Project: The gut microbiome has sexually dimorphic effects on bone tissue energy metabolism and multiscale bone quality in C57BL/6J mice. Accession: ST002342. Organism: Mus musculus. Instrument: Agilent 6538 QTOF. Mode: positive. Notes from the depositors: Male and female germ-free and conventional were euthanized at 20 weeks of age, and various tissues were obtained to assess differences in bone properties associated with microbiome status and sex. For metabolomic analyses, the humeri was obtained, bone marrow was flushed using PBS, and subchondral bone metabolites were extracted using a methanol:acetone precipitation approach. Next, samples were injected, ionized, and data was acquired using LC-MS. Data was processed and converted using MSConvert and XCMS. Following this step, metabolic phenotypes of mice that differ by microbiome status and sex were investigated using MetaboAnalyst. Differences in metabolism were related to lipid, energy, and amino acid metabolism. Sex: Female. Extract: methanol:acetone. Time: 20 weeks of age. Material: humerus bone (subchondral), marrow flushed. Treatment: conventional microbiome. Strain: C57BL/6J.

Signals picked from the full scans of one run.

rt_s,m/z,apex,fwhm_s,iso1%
552,120.968,5.3e3,61,-
552,162.894,1.7e3,14,-
553,289.155,1.5e3,12,-
555,111.513,8.8e3,10,-
555,296.062,4.3e3,7,-
555,166.056,3.8e3,8,-
555,342.058,3.7e3,10,-
555,128.960,3.1e3,31,-
555,394.027,1.9e3,8,-
556,124.998,6.0e3,10,-
556,135.919,5.9e3,10,-
556,193.928,4.5e3,10,-
556,112.987,4.4e3,8,-
556,102.923,1.3e3,11,-
557,116.970,1.8e3,22,-
557,230.092,1.7e3,16,-
559,248.893,1.6e3,18,-
560,120.907,1.6e3,14,-
561,132.099,1.9e3,22,-
563,231.900,1.9e3,16,-
563,146.077,1.6e3,15,-
564,256.902,1.5e3,16,-
564,226.948,1.2e3,29,-
567,126.089,1.6e3,10,-
568,111.943,3.6e3,20,-
568,100.928,2.4e3,113,-
568,198.125,1.8e3,8,-
568,245.133,1.7e3,20,-
568,288.818,1.5e3,14,-
568,124.237,1.3e3,14,-
568,124.287,1.1e3,29,-
570,166.133,2.4e3,8,-
570,226.152,1.8e3,23,-
571,124.229,1.1e3,12,-
572,115.960,4.2e3,42,-
572,215.119,1.6e3,59,-
572,124.175,1.6e3,23,-
574,195.963,1.8e3,12,-
574,161.977,1.6e3,31,-
574,250.873,1.5e3,12,-
574,288.918,1.4e3,22,-
574,102.923,1.3e3,10,-
574,111.965,1.3e3,10,-
574,136.976,1.1e3,11,-
575,128.956,1.9e3,16,-
575,136.069,1.5e3,22,-
576,141.953,4.3e3,64,-
576,213.886,1.8e3,57,-
576,126.097,1.3e3,7,-
578,120.964,5.2e3,50,-
578,217.103,4.3e3,38,-
578,121.086,2.1e3,133,-
578,195.924,2.0e3,5,-
578,1221.979,1.1e3,14,-
579,141.933,1.6e3,25,-
579,190.846,1.4e3,29,-
580,113.935,2.8e3,12,-
580,295.188,1.6e3,19,-
580,174.143,1.5e3,41,-
580,112.976,1.2e3,11,-
582,226.948,1.5e3,25,-
582,100.939,1.5e3,15,-
582,220.932,1.2e3,15,-
582,124.233,1.2e3,11,-
583,126.089,1.9e3,26,-
583,201.883,1.5e3,30,-
583,158.959,1.4e3,22,-
585,120.907,1.8e3,18,-
585,110.974,1.2e3,10,-
586,111.940,3.3e3,110,-
586,243.888,1.1e3,12,-
587,241.877,2.0e3,40,-
587,256.902,1.6e3,15,-
587,285.271,1.6e3,14,-
589,200.852,1.4e3,12,-
589,102.923,1.1e3,5,-
593,289.155,1.6e3,50,-
593,124.175,1.5e3,22,-
593,125.960,1.4e3,14,-
593,288.918,1.3e3,25,-
593,126.997,1.1e3,14,-
593,116.970,1.1e3,7,-
594,166.128,2.4e3,29,-
594,239.234,1.1e3,10,-
594,124.202,1.1e3,31,-
595,135.923,2.0e3,26,-
595,226.152,1.3e3,15,-
595,132.899,1.2e3,11,-
597,111.943,3.2e3,11,-
597,102.940,2.2e3,72,-
598,160.982,2.7e3,157,-
600,110.956,1.3e3,14,-
601,102.088,1.6e3,19,-
601,214.136,1.4e3,15,-
602,120.968,4.5e3,11,-
602,162.916,2.1e3,61,-
602,110.970,1.6e3,11,-
604,166.133,2.1e3,18,-
604,1221.976,1.4e3,40,-
608,285.271,1.8e3,23,-
608,193.904,1.6e3,25,-
609,204.884,1.6e3,5,-
612,193.923,4.1e3,26,-
612,124.318,8.4e2,15,-
613,141.933,1.7e3,12,-
613,124.175,1.2e3,14,-
615,246.857,1.3e3,12,-
616,108.961,3.6e3,22,-
616,146.077,1.3e3,10,-
617,295.188,1.4e3,25,-
617,200.852,1.4e3,23,-
619,250.873,1.2e3,23,-
619,131.959,1.2e3,14,-
620,139.104,2.6e3,18,-
620,113.939,2.1e3,35,-
620,289.155,1.8e3,19,-
620,282.856,9.6e2,8,-
621,120.964,4.4e3,22,-
621,128.960,1.9e3,33,-
621,170.087,1.6e3,25,-
621,243.888,1.3e3,14,-
621,193.991,1.2e3,15,-
621,104.954,1.1e3,14,-
623,214.915,4.6e3,142,-
623,121.964,1.1e3,22,-
624,248.893,1.6e3,38,-
624,230.092,1.2e3,11,-
625,124.198,1.1e3,10,-
627,198.125,1.5e3,11,-
627,158.959,1.3e3,35,-
627,124.191,8.9e2,14,-
628,115.956,3.9e3,42,-
628,166.128,2.5e3,26,-
630,204.889,2.1e3,46,-
630,226.948,1.5e3,44,-
630,215.119,1.3e3,8,-
630,126.089,1.2e3,15,-
631,139.100,1.7e3,14,-
632,141.957,2.9e3,22,-
632,161.977,1.6e3,40,-
632,256.896,1.2e3,11,-
634,120.968,4.1e3,31,-
634,237.869,1.3e3,15,-
634,111.965,1.2e3,11,-
636,204.884,1.9e3,26,-
638,143.995,3.2e3,49,-
638,125.960,1.4e3,11,-
638,243.936,1.0e3,16,-
639,132.099,2.0e3,74,-
639,282.856,1.1e3,18,-
639,301.134,9.6e2,16,-
640,126.961,4.1e3,26,-
640,102.088,1.8e3,18,-
642,108.961,4.1e3,11,-
642,193.923,4.0e3,63,-
642,256.902,1.5e3,29,-
642,1221.973,1.3e3,15,-
642,272.873,1.2e3,12,-
642,124.299,1.0e3,8,-
643,139.104,2.2e3,30,-
643,213.886,2.0e3,26,-
645,243.888,1.5e3,18,-
645,288.918,1.4e3,37,-
645,124.183,9.2e2,11,-
646,141.953,3.1e3,27,-
646,193.928,3.0e3,18,-
646,105.940,1.8e3,10,-
646,289.161,1.6e3,16,-
646,124.272,7.6e2,15,-
647,156.887,6.7e3,282,-
647,190.846,9.6e2,10,-
647,282.897,9.2e2,7,-
650,111.943,3.1e3,8,-
650,241.877,2.1e3,53,-
650,174.143,1.5e3,19,-
650,193.972,1.3e3,11,-
650,116.947,1.2e3,18,-
651,305.154,1.7e3,76,-
651,262.918,1.4e3,29,-
651,221.874,1.3e3,18,-
651,120.903,1.1e3,5,-
653,217.103,4.8e3,94,-
654,126.957,3.5e3,14,-
655,128.956,1.6e3,20,-
655,295.188,1.4e3,26,-
655,118.964,1.2e3,16,-
655,124.175,1.1e3,34,-
655,124.202,1.0e3,22,-
657,146.077,1.6e3,34,-
657,161.977,1.5e3,31,-
657,194.879,1.0e3,14,-
660,166.128,2.0e3,19,-
660,289.155,1.4e3,22,-
660,126.997,1.3e3,59,-
661,237.869,1.5e3,35,-
662,139.100,1.8e3,10,-
662,132.899,1.3e3,30,-
662,220.932,1.2e3,10,-
664,177.955,2.5e3,64,-
664,200.852,1.6e3,15,-
